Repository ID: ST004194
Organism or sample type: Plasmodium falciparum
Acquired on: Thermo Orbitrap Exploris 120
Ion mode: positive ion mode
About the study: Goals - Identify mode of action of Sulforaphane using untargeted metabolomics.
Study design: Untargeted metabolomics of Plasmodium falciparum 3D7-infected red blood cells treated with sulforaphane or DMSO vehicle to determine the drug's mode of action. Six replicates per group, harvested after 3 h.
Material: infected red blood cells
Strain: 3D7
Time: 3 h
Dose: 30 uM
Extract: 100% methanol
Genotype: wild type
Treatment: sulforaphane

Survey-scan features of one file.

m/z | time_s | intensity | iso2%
812.543 | 1073 | 5.2e5 | -
207.124 | 1073 | 5.1e5 | -
199.180 | 1073 | 4.4e5 | -
247.180 | 1073 | 3.9e5 | -
297.160 | 1073 | 3.5e5 | -
111.055 | 1073 | 3.3e5 | -
222.112 | 1074 | 5.0e5 | -
210.185 | 1074 | 4.3e5 | -
187.144 | 1074 | 4.1e5 | -
227.162 | 1074 | 3.1e5 | -
200.201 | 1074 | 2.2e5 | -
667.322 | 1075 | 8.0e5 | -
216.232 | 1075 | 7.1e5 | -
679.451 | 1075 | 6.6e5 | -
145.097 | 1075 | 5.0e5 | -
391.296 | 1075 | 4.7e5 | -
227.190 | 1075 | 4.7e5 | -
210.168 | 1075 | 4.7e5 | -
678.516 | 1075 | 4.2e5 | -
342.077 | 1075 | 4.2e5 | -
760.220 | 1075 | 3.9e5 | -
291.243 | 1075 | 3.5e5 | -
384.221 | 1075 | 3.5e5 | -
227.200 | 1075 | 3.4e5 | -
314.244 | 1075 | 2.9e5 | -
394.353 | 1075 | 2.7e5 | -
214.126 | 1075 | 2.4e5 | -
454.363 | 1076 | 1.2e6 | -
645.408 | 1076 | 7.5e5 | -
526.432 | 1076 | 5.3e5 | -
195.123 | 1076 | 5.3e5 | -
613.182 | 1076 | 4.6e5 | -
231.186 | 1076 | 4.0e5 | -
227.157 | 1076 | 3.6e5 | -
297.243 | 1076 | 2.3e5 | -
697.522 | 1077 | 1.0e6 | -
291.253 | 1077 | 5.4e5 | -
285.254 | 1077 | 4.5e5 | -
172.133 | 1077 | 4.5e5 | -
113.337 | 1077 | 4.3e5 | -
